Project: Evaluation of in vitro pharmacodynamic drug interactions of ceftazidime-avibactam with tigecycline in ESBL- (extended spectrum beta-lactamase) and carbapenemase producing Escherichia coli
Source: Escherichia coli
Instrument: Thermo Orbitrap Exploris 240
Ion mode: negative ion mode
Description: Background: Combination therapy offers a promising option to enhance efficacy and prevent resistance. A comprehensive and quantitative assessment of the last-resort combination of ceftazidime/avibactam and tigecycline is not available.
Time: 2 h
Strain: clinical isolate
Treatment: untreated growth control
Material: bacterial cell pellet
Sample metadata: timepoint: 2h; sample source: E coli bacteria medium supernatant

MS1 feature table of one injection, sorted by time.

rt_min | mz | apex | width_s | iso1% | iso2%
7.53 | 89.0245 | 5.3e5 | 27 | - | -
7.53 | 260.0195 | 2.8e5 | 7 | - | -
7.53 | 241.0307 | 2.1e5 | 9 | - | -
7.53 | 319.0080 | 1.7e5 | 9 | - | -
7.53 | 431.1274 | 1.7e5 | 7 | 19 | 45
7.53 | 321.9509 | 1.4e5 | 6 | - | -
7.53 | 268.9015 | 1.2e5 | 14 | - | -
7.53 | 317.9529 | 1.1e5 | 7 | - | -
7.53 | 253.9419 | 1.0e5 | 14 | - | -
7.53 | 368.0385 | 9.8e4 | 8 | - | -
7.53 | 379.9097 | 8.5e4 | 12 | - | -
7.53 | 216.9651 | 8.3e4 | 16 | - | -
7.53 | 260.9180 | 7.4e4 | 14 | - | -
7.53 | 278.9287 | 7.1e4 | 14 | - | -
7.53 | 302.0380 | 6.9e4 | 4 | - | -
7.54 | 94.9252 | 9.2e5 | 26 | - | -
7.54 | 280.0097 | 8.1e5 | 11 | 11 | 81
7.54 | 316.9550 | 7.9e5 | 7 | 5 | 17
7.54 | 185.0836 | 6.1e5 | 7 | - | -
7.54 | 244.0455 | 2.4e5 | 7 | - | -
7.54 | 169.0604 | 2.0e5 | 6 | - | -
7.54 | 166.9840 | 1.6e5 | 17 | - | -
7.54 | 217.0300 | 1.4e5 | 13 | - | -
7.54 | 222.9682 | 1.3e5 | 16 | - | -
7.54 | 236.1056 | 1.2e5 | 13 | - | -
7.54 | 262.0167 | 1.1e5 | 6 | - | -
7.54 | 154.0607 | 1.1e5 | 8 | - | -
7.54 | 175.0014 | 9.9e4 | 9 | - | -
7.54 | 216.0434 | 9.5e4 | 4 | - | -
7.54 | 323.9487 | 9.2e4 | 6 | - | -
7.54 | 166.0545 | 7.4e4 | 14 | - | -
7.54 | 282.0304 | 7.0e4 | 4 | - | -
7.54 | 203.1040 | 6.9e4 | 6 | - | -
7.55 | 92.9281 | 1.6e6 | 11 | - | -
7.55 | 252.9418 | 6.2e5 | 15 | - | -
7.55 | 110.8991 | 3.2e5 | 30 | - | -
7.55 | 199.0458 | 2.4e5 | 11 | - | -
7.55 | 300.0409 | 1.5e5 | 6 | - | -
7.55 | 72.9432 | 9.9e4 | 13 | - | -
7.55 | 331.1500 | 9.7e4 | 10 | - | -
7.55 | 328.9592 | 9.6e4 | 11 | - | -
7.55 | 264.0642 | 8.3e4 | 4 | - | -
7.55 | 307.0938 | 8.3e4 | 5 | - | -
7.56 | 133.0523 | 9.8e5 | 4 | - | -
7.56 | 229.0832 | 4.5e5 | 5 | 12 | -
7.56 | 254.9388 | 2.3e5 | 15 | - | -
7.56 | 174.9644 | 1.5e5 | 9 | - | -
7.56 | 145.0508 | 1.3e5 | 11 | - | -
7.56 | 276.0570 | 1.2e5 | 7 | - | -
7.56 | 200.9514 | 9.8e4 | 14 | - | -
7.56 | 308.9378 | 8.6e4 | 7 | - | -
7.56 | 306.0768 | 8.6e4 | 12 | - | -
7.56 | 96.9698 | 8.5e4 | 19 | - | -
7.56 | 246.0426 | 7.0e4 | 7 | - | -
7.57 | 231.0720 | 1.8e5 | 7 | - | -
7.57 | 136.8634 | 1.4e5 | 16 | - | -
7.57 | 250.9454 | 1.1e5 | 18 | - | -
7.57 | 173.0821 | 1.1e5 | 9 | - | -
7.58 | 204.0879 | 2.7e5 | 7 | 10 | -
7.58 | 168.9143 | 1.8e5 | 40 | - | -
7.58 | 187.0978 | 1.3e5 | 9 | - | -
7.58 | 356.9158 | 9.9e4 | 12 | 36 | 50
7.58 | 292.9461 | 8.8e4 | 13 | - | -
7.59 | 148.8640 | 6.6e4 | 24 | - | -
7.60 | 117.0195 | 1.5e6 | 6 | - | -
7.61 | 277.9315 | 9.7e4 | 16 | - | -
7.61 | 211.9315 | 7.3e4 | 6 | - | -
7.61 | 105.0195 | 6.5e4 | 6 | - | -
7.62 | 152.9368 | 3.2e5 | 32 | - | -
7.62 | 233.9244 | 8.6e4 | 18 | - | -
7.62 | 212.9287 | 7.5e4 | 23 | - | -
7.64 | 89.0245 | 7.2e5 | 6 | - | -
7.64 | 209.9344 | 2.6e5 | 25 | 16 | -
7.64 | 154.9339 | 2.6e5 | 30 | - | -
7.64 | 364.8899 | 7.3e4 | 8 | - | -
7.65 | 134.8948 | 1.1e6 | 2 | - | -
7.65 | 117.0195 | 9.8e5 | 5 | - | -
7.65 | 156.9121 | 6.2e5 | 3 | - | -
7.65 | 154.0578 | 4.3e5 | 40 | - | -
7.65 | 173.8314 | 3.5e5 | 6 | - | -
7.65 | 224.0405 | 2.9e5 | 5 | - | -
7.66 | 500.6578 | 7.5e4 | 9 | 51 | -
7.67 | 217.0199 | 1.1e5 | 13 | - | -
7.67 | 302.0178 | 7.2e4 | 6 | - | -
7.68 | 128.8923 | 2.1e6 | 3 | - | -
7.68 | 166.8368 | 5.9e5 | 11 | - | -
7.68 | 176.8263 | 5.7e5 | 9 | - | -
7.68 | 173.8314 | 4.2e5 | 4 | 16 | -
7.68 | 146.0461 | 1.4e5 | 4 | - | -
7.68 | 189.8615 | 1.3e5 | 7 | - | -
7.68 | 234.9760 | 1.1e5 | 9 | - | -
7.68 | 174.8397 | 9.5e4 | 11 | - | -
7.68 | 261.8925 | 8.7e4 | 8 | - | -
7.69 | 141.0171 | 1.2e6 | 5 | - | -
7.69 | 257.8193 | 7.2e5 | 9 | - | -
7.69 | 255.8223 | 7.1e5 | 8 | - | -
7.69 | 194.9060 | 3.0e5 | 11 | - | -
7.69 | 259.8163 | 2.3e5 | 9 | - | -
7.69 | 206.9746 | 1.5e5 | 8 | 19 | -
7.69 | 219.8455 | 1.3e5 | 8 | - | -
7.70 | 159.9056 | 1.3e6 | 7 | 8 | -
7.70 | 134.8948 | 1.1e6 | 3 | - | -
7.70 | 156.9911 | 3.3e5 | 9 | 7 | 8
7.70 | 179.9558 | 2.3e5 | 9 | - | -
7.70 | 176.9812 | 2.2e5 | 45 | - | -
7.70 | 178.9784 | 1.1e5 | 29 | - | -
7.70 | 221.8426 | 9.5e4 | 8 | - | -
7.70 | 181.9529 | 9.4e4 | 9 | - | -
7.70 | 118.9697 | 6.9e4 | 11 | - | -
7.70 | 180.0878 | 6.9e4 | 6 | - | -
7.71 | 201.0257 | 1.1e6 | 12 | 6 | 13
7.71 | 217.0032 | 7.7e5 | 11 | - | -
7.71 | 186.9249 | 4.6e5 | 7 | - | -
7.71 | 171.8343 | 3.5e5 | 3 | - | -
7.71 | 235.9738 | 1.7e5 | 10 | - | -
7.71 | 202.0264 | 1.6e5 | 11 | - | -
7.72 | 61.0182 | 1.9e6 | 4 | - | -
7.72 | 158.9092 | 6.2e5 | 9 | - | -
7.72 | 123.9022 | 9.0e4 | 10 | - | -
7.72 | 240.9698 | 7.3e4 | 9 | - | -
7.73 | 136.8634 | 1.5e5 | 11 | - | -
7.73 | 172.8425 | 8.9e4 | 13 | - | -
7.75 | 161.9030 | 1.3e5 | 10 | - | -
7.75 | 133.0522 | 1.1e5 | 4 | - | -
7.77 | 134.8950 | 7.0e5 | 4 | - | -
7.78 | 170.9114 | 1.4e5 | 31 | - | -
7.80 | 257.9249 | 1.1e5 | 15 | - | -
7.81 | 117.0194 | 2.1e6 | 2 | - | -
7.84 | 133.0522 | 4.5e5 | 5 | - | -
7.84 | 134.8950 | 3.8e5 | 4 | - | -
7.85 | 140.9760 | 6.6e4 | 9 | - | -
7.86 | 73.0295 | 6.4e5 | 4 | 4 | -
7.86 | 70.9461 | 1.2e5 | 8 | - | -
7.86 | 215.1290 | 9.5e4 | 13 | - | -
7.86 | 142.9731 | 7.2e4 | 9 | - | -
7.87 | 173.0821 | 2.6e5 | 11 | 12 | -
7.87 | 72.9432 | 1.0e5 | 10 | - | -
7.87 | 121.0329 | 8.5e4 | 9 | - | -
7.88 | 187.0977 | 3.2e5 | 12 | 12 | -
7.88 | 131.0351 | 3.0e5 | 9 | - | -
7.88 | 112.9857 | 2.3e5 | 16 | - | -
7.88 | 105.0195 | 1.7e5 | 10 | - | -
7.88 | 159.0665 | 1.6e5 | 10 | - | -
7.88 | 151.0263 | 1.4e5 | 13 | - | -
7.88 | 99.0089 | 1.2e5 | 9 | - | -
7.89 | 60.0173 | 1.0e6 | 3 | - | -
7.89 | 73.0296 | 6.5e5 | 3 | 4 | -
7.89 | 88.0041 | 1.9e5 | 13 | - | -
7.89 | 186.1137 | 8.8e4 | 21 | - | -
7.89 | 129.0195 | 8.4e4 | 11 | - | -
7.89 | 147.0680 | 7.1e4 | 19 | - | -
7.90 | 145.0508 | 2.7e5 | 9 | - | -
7.90 | 135.0314 | 9.5e4 | 16 | - | -
7.91 | 116.0355 | 3.3e5 | 8 | 13 | -
7.91 | 201.1134 | 9.9e4 | 11 | - | -
7.91 | 112.9994 | 6.7e4 | 13 | - | -
7.93 | 164.8398 | 9.8e5 | 5 | - | -
7.93 | 73.0296 | 5.7e5 | 7 | - | -
7.93 | 159.9056 | 4.3e5 | 3 | - | -
7.93 | 275.9354 | 9.9e4 | 13 | - | -
7.93 | 102.0198 | 9.4e4 | 13 | - | -
7.93 | 259.9208 | 8.6e4 | 7 | - | -
7.93 | 185.0506 | 7.2e4 | 8 | - | -
7.94 | 92.9281 | 9.4e5 | 11 | - | -
7.94 | 252.9788 | 7.2e4 | 7 | - | -
7.95 | 130.8894 | 2.1e6 | 6 | - | -
7.95 | 128.8923 | 2.0e6 | 7 | - | -
7.95 | 170.0920 | 7.1e5 | 46 | - | -
7.95 | 250.9818 | 1.8e5 | 6 | - | -
7.95 | 142.0511 | 1.0e5 | 16 | - | -
7.96 | 208.9348 | 1.1e6 | 5 | - | -
7.96 | 89.0245 | 1.0e6 | 33 | - | -
7.96 | 94.9252 | 6.0e5 | 12 | - | -
7.96 | 210.9318 | 4.5e5 | 6 | - | -
7.96 | 75.0088 | 4.4e5 | 18 | - | -
7.96 | 171.8344 | 2.4e5 | 4 | - | -
7.96 | 209.9345 | 1.4e5 | 5 | - | -
7.96 | 288.9091 | 1.3e5 | 6 | - | -
7.96 | 98.0248 | 1.2e5 | 36 | - | -
7.96 | 278.9751 | 1.1e5 | 6 | - | -
7.96 | 90.0189 | 7.2e4 | 20 | - | -
7.96 | 122.0645 | 7.0e4 | 20 | - | -
7.96 | 275.9817 | 6.9e4 | 4 | - | -
7.97 | 162.8426 | 1.8e6 | 6 | - | -
7.97 | 159.9056 | 1.3e6 | 3 | 7 | 8
7.97 | 164.8363 | 8.9e5 | 8 | - | -
7.97 | 161.8425 | 2.5e5 | 6 | - | -
7.97 | 159.8454 | 1.8e5 | 6 | - | -
7.97 | 74.0248 | 7.8e4 | 9 | - | -
7.97 | 146.0461 | 7.7e4 | 8 | - | -
7.99 | 164.8398 | 1.7e6 | 3 | - | -
7.99 | 134.8948 | 1.1e6 | 6 | - | -
7.99 | 167.8346 | 8.6e5 | 6 | - | -
7.99 | 166.8351 | 5.8e5 | 6 | 20 | 51
7.99 | 174.8274 | 5.2e5 | 6 | - | -
7.99 | 166.8368 | 4.0e5 | 5 | - | -
7.99 | 136.8919 | 3.3e5 | 6 | - | -
7.99 | 187.0726 | 2.9e5 | 3 | - | -
7.99 | 194.9060 | 2.4e5 | 4 | - | -
7.99 | 179.9558 | 1.9e5 | 4 | 17 | 45
7.99 | 169.8316 | 9.2e4 | 6 | - | -
7.99 | 271.2279 | 8.0e4 | 15 | - | -
7.99 | 183.9272 | 7.4e4 | 3 | - | -
7.99 | 119.0351 | 6.8e4 | 81 | - | -
7.99 | 213.8800 | 6.7e4 | 3 | - | -
8.00 | 197.8081 | 2.0e6 | 4 | - | -
8.00 | 257.8193 | 1.9e6 | 3 | - | -
8.00 | 195.8110 | 1.5e6 | 4 | - | -
8.00 | 174.8291 | 1.3e6 | 4 | - | -
8.00 | 186.9249 | 6.4e5 | 3 | - | -
8.00 | 176.8263 | 4.6e5 | 4 | - | -
8.00 | 269.2124 | 2.8e5 | 81 | - | -
8.00 | 219.8455 | 2.4e5 | 3 | - | -
8.00 | 158.8469 | 2.2e5 | 8 | - | -
8.00 | 206.9747 | 1.6e5 | 4 | - | -
8.00 | 175.8285 | 1.4e5 | 4 | - | -
8.00 | 87.0088 | 1.3e5 | 34 | - | -
8.00 | 101.0245 | 1.1e5 | 74 | - | -
8.00 | 61.9873 | 1.1e5 | 4 | - | -
8.00 | 194.9558 | 9.5e4 | 8 | - | -
8.00 | 261.8133 | 8.9e4 | 3 | - | -
8.00 | 191.8586 | 8.7e4 | 2 | - | -
8.00 | 300.7491 | 6.5e4 | 3 | - | -
8.01 | 255.8223 | 1.7e6 | 3 | - | -
8.01 | 132.8680 | 7.9e5 | 7 | - | -
8.01 | 259.8163 | 5.9e5 | 3 | - | -
8.01 | 134.8650 | 3.3e5 | 8 | - | -
8.01 | 116.9726 | 2.4e5 | 9 | - | -
8.01 | 134.8663 | 2.3e5 | 6 | - | -
8.01 | 192.9588 | 2.2e5 | 9 | - | -
8.01 | 155.0020 | 2.1e5 | 8 | - | -
8.01 | 210.9464 | 1.5e5 | 3 | - | -
8.01 | 297.2437 | 1.5e5 | 58 | - | -
8.01 | 119.9472 | 1.4e5 | 5 | - | -
8.01 | 221.8427 | 1.3e5 | 3 | - | -
8.01 | 253.8270 | 1.2e5 | 3 | - | -
8.01 | 118.9697 | 8.1e4 | 10 | - | -
8.01 | 190.8594 | 7.8e4 | 3 | - | -
8.01 | 316.7231 | 7.7e4 | 3 | - | -
8.02 | 108.9021 | 4.9e5 | 8 | - | -
8.02 | 136.8634 | 2.3e5 | 5 | - | -
8.02 | 187.8612 | 1.7e5 | 3 | - | -
8.02 | 202.0265 | 1.6e5 | 10 | - | -
8.02 | 123.9022 | 1.3e5 | 5 | - | -
8.02 | 189.8583 | 9.7e4 | 3 | - | -
8.02 | 105.9896 | 9.3e4 | 5 | - | -
8.02 | 171.1029 | 8.9e4 | 56 | - | -
8.02 | 332.6972 | 8.8e4 | 2 | - | -
8.02 | 85.9997 | 7.1e4 | 4 | - | -
8.03 | 83.0252 | 6.1e5 | 14 | - | -
8.03 | 146.9662 | 3.5e5 | 2 | - | -
8.03 | 134.9435 | 2.8e5 | 2 | - | -
8.03 | 94.9655 | 9.7e4 | 2 | - | -
8.03 | 162.9401 | 6.5e4 | 2 | - | -
8.04 | 102.0562 | 1.4e5 | 7 | - | -
8.04 | 231.0356 | 1.2e5 | 2 | - | -
8.04 | 221.1548 | 9.4e4 | 3 | - | -
8.05 | 137.1047 | 3.6e5 | 22 | - | -
8.05 | 235.9738 | 2.6e5 | 51 | - | -
8.05 | 119.0171 | 1.9e5 | 4 | - | -
8.05 | 352.2135 | 1.6e5 | 2 | - | -
8.05 | 179.0383 | 1.5e5 | 3 | - | -
8.05 | 234.9760 | 1.4e5 | 49 | - | -
8.06 | 299.0026 | 2.6e5 | 16 | 13 | 26
8.06 | 404.8309 | 9.8e4 | 4 | - | -
8.06 | 402.8336 | 9.3e4 | 7 | - | -
8.06 | 240.9698 | 8.1e4 | 42 | - | -
8.06 | 304.8563 | 7.3e4 | 6 | - | -
8.06 | 410.9038 | 7.0e4 | 10 | - | -
8.06 | 598.7871 | 6.6e4 | 4 | - | -
8.07 | 430.8732 | 1.1e5 | 9 | - | -
8.07 | 412.8625 | 1.1e5 | 7 | - | -
8.07 | 496.9548 | 7.7e4 | 9 | - | -
8.07 | 502.8078 | 6.7e4 | 6 | - | -
8.08 | 230.9235 | 1.7e5 | 6 | - | -
8.08 | 156.9829 | 1.0e5 | 6 | - | -
8.09 | 426.8779 | 8.1e5 | 8 | 11 | 60
8.09 | 156.9867 | 6.3e5 | 7 | - | -
8.09 | 524.8546 | 4.8e5 | 8 | 18 | 67
8.09 | 156.9646 | 4.1e5 | 6 | - | -
8.09 | 622.8312 | 3.4e5 | 6 | - | -
8.09 | 634.8581 | 1.5e5 | 7 | - | -
8.09 | 118.9309 | 1.1e5 | 5 | - | -
8.09 | 339.9330 | 9.7e4 | 8 | - | -
8.09 | 332.8962 | 9.1e4 | 6 | - | -
8.09 | 136.9417 | 7.7e4 | 8 | - | -
8.09 | 626.8266 | 7.4e4 | 7 | - | -
8.09 | 724.8042 | 6.8e4 | 7 | - | -
8.10 | 436.9067 | 1.1e6 | 7 | 12 | 27
8.10 | 328.9007 | 9.2e5 | 7 | 8 | 49
8.10 | 632.8600 | 3.7e5 | 6 | - | -
8.10 | 454.9179 | 3.2e5 | 6 | - | -
8.10 | 624.8285 | 3.1e5 | 6 | - | -
8.10 | 842.8292 | 2.7e5 | 4 | 14 | 54
8.10 | 340.9278 | 2.6e5 | 8 | 11 | -
8.10 | 356.9416 | 2.1e5 | 6 | - | -
8.10 | 720.8078 | 1.6e5 | 7 | 16 | 89
8.10 | 730.8369 | 1.5e5 | 7 | 19 | 58
8.10 | 528.8499 | 1.2e5 | 6 | - | -
8.10 | 748.8488 | 1.1e5 | 4 | - | -
8.10 | 453.8969 | 1.0e5 | 9 | - | -
8.10 | 818.7850 | 1.0e5 | 6 | - | -
8.10 | 232.9208 | 8.7e4 | 7 | - | -
8.10 | 828.8136 | 8.3e4 | 5 | - | -
8.10 | 510.8389 | 8.1e4 | 5 | - | -
8.10 | 608.8159 | 6.9e4 | 8 | - | -
8.10 | 128.9597 | 6.7e4 | 9 | - | -
8.10 | 160.9934 | 6.7e4 | 6 | - | -
8.11 | 646.8756 | 2.0e6 | 6 | 18 | 47
8.11 | 744.8524 | 6.9e5 | 6 | 19 | 53
8.11 | 534.8833 | 6.4e5 | 6 | 14 | 39
8.11 | 552.8947 | 2.4e5 | 5 | - | -
8.11 | 494.9568 | 1.9e5 | 9 | - | -
8.11 | 728.8786 | 1.1e5 | 7 | - | -
8.11 | 398.9779 | 7.0e4 | 11 | - | -
8.12 | 61.0181 | 2.1e6 | 8 | - | -
8.12 | 240.9524 | 3.4e5 | 7 | - | -
8.12 | 396.9800 | 2.1e5 | 11 | - | -
8.12 | 630.9017 | 1.8e5 | 9 | 24 | 34
8.12 | 650.8711 | 1.5e5 | 5 | - | -
8.12 | 435.9519 | 7.3e4 | 9 | - | -
8.12 | 730.8772 | 7.1e4 | 4 | - | -
8.13 | 338.9296 | 1.1e6 | 8 | - | -
8.13 | 532.9251 | 3.7e5 | 9 | 18 | 30
8.13 | 510.9343 | 1.3e5 | 10 | - | -
8.13 | 820.7830 | 8.3e4 | 6 | - | -
8.13 | 506.8886 | 7.8e4 | 8 | - | -
8.13 | 314.8850 | 7.4e4 | 8 | - | -
8.14 | 314.9803 | 1.5e5 | 17 | - | -
8.14 | 420.9329 | 9.8e4 | 11 | - | -
8.14 | 355.9199 | 6.7e4 | 9 | - | -
8.15 | 434.9484 | 6.0e5 | 10 | - | -
8.15 | 238.9941 | 2.8e5 | 13 | - | -
8.15 | 436.9463 | 1.6e5 | 9 | - | -
8.15 | 408.9120 | 1.0e5 | 8 | - | -
8.16 | 412.9576 | 1.4e5 | 13 | - | -
8.16 | 157.0003 | 7.0e4 | 6 | - | -
8.17 | 61.0183 | 1.8e6 | 3 | - | -
8.17 | 336.9713 | 6.0e5 | 12 | 9 | -
8.17 | 158.9952 | 3.9e5 | 5 | - | -
8.17 | 159.9654 | 1.9e5 | 11 | - | -
8.17 | 322.9556 | 7.6e4 | 8 | - | -
8.18 | 157.0183 | 2.1e5 | 6 | - | -
8.19 | 391.1536 | 6.7e4 | 14 | - | -
8.21 | 266.0785 | 8.5e4 | 11 | - | -
8.24 | 221.0309 | 4.8e5 | 6 | 6 | 7
8.24 | 352.2135 | 1.4e5 | 9 | 27 | -
8.24 | 221.1549 | 7.6e4 | 13 | 17 | -
8.24 | 85.0296 | 7.1e4 | 11 | - | -
8.24 | 235.1215 | 6.7e4 | 11 | - | -
8.25 | 61.9884 | 1.2e6 | 9 | - | -
8.25 | 121.0297 | 7.5e4 | 55 | - | -
8.26 | 134.0474 | 1.3e5 | 50 | - | -
8.28 | 61.0181 | 2.0e6 | 8 | - | -
8.28 | 127.0014 | 3.1e5 | 11 | 4 | -
8.28 | 73.0296 | 3.0e5 | 12 | - | -
8.29 | 201.0257 | 1.4e6 | 37 | - | -
8.30 | 217.0032 | 1.2e6 | 12 | - | -
8.32 | 61.0182 | 1.9e6 | 3 | - | -
8.33 | 61.9884 | 2.1e6 | 7 | - | -
8.35 | 146.9661 | 2.3e5 | 2 | - | -
8.35 | 218.0065 | 8.3e4 | 38 | - | -
8.36 | 179.0383 | 9.8e4 | 4 | 12 | -
8.37 | 61.0181 | 1.9e6 | 4 | - | -
8.38 | 83.0251 | 5.0e5 | 33 | - | -
8.39 | 203.0233 | 1.9e5 | 51 | - | -
8.41 | 162.9401 | 4.1e5 | 15 | - | -
8.41 | 125.9005 | 6.8e4 | 32 | - | -
8.43 | 61.0182 | 1.9e6 | 4 | - | -
8.43 | 202.0292 | 9.1e4 | 40 | - | -
8.45 | 61.0181 | 1.9e6 | 8 | - | -
8.45 | 136.8634 | 1.1e5 | 9 | - | -
8.48 | 89.0245 | 6.9e5 | 22 | - | -
8.50 | 136.8633 | 1.0e5 | 3 | - | -
8.51 | 132.8680 | 3.9e5 | 15 | - | -
8.51 | 123.9022 | 1.6e5 | 33 | - | -
8.52 | 179.0383 | 8.5e4 | 9 | - | -
8.54 | 180.9238 | 9.6e4 | 19 | - | -
8.55 | 73.0296 | 3.1e5 | 17 | - | -
8.55 | 215.0330 | 7.3e4 | 27 | 13 | -
8.56 | 137.1047 | 2.5e5 | 6 | - | -
8.58 | 217.0032 | 1.2e6 | 5 | - | -
8.58 | 134.8651 | 2.1e5 | 19 | - | -
8.60 | 137.1047 | 2.4e5 | 10 | - | -
8.62 | 250.9817 | 8.5e4 | 19 | - | -
8.64 | 61.0182 | 1.9e6 | 4 | - | -
8.66 | 85.9997 | 9.3e4 | 34 | - | -
8.67 | 117.0196 | 2.1e5 | 6 | - | -
8.67 | 136.8634 | 1.3e5 | 11 | - | -
8.70 | 134.8650 | 2.6e5 | 7 | - | -
8.72 | 217.0031 | 1.1e6 | 7 | - | -
8.72 | 136.8633 | 1.2e5 | 3 | - | -
8.72 | 208.9348 | 1.2e5 | 14 | - | -
8.72 | 179.0383 | 8.9e4 | 6 | - | -
8.73 | 155.0019 | 2.5e5 | 39 | 3 | -
8.74 | 65.0146 | 1.2e5 | 44 | - | -
8.74 | 174.8292 | 9.8e4 | 7 | - | -
8.75 | 61.0182 | 1.8e6 | 3 | - | -
8.75 | 170.8334 | 5.5e5 | 7 | 5 | 52
8.75 | 168.8364 | 3.7e5 | 7 | - | -
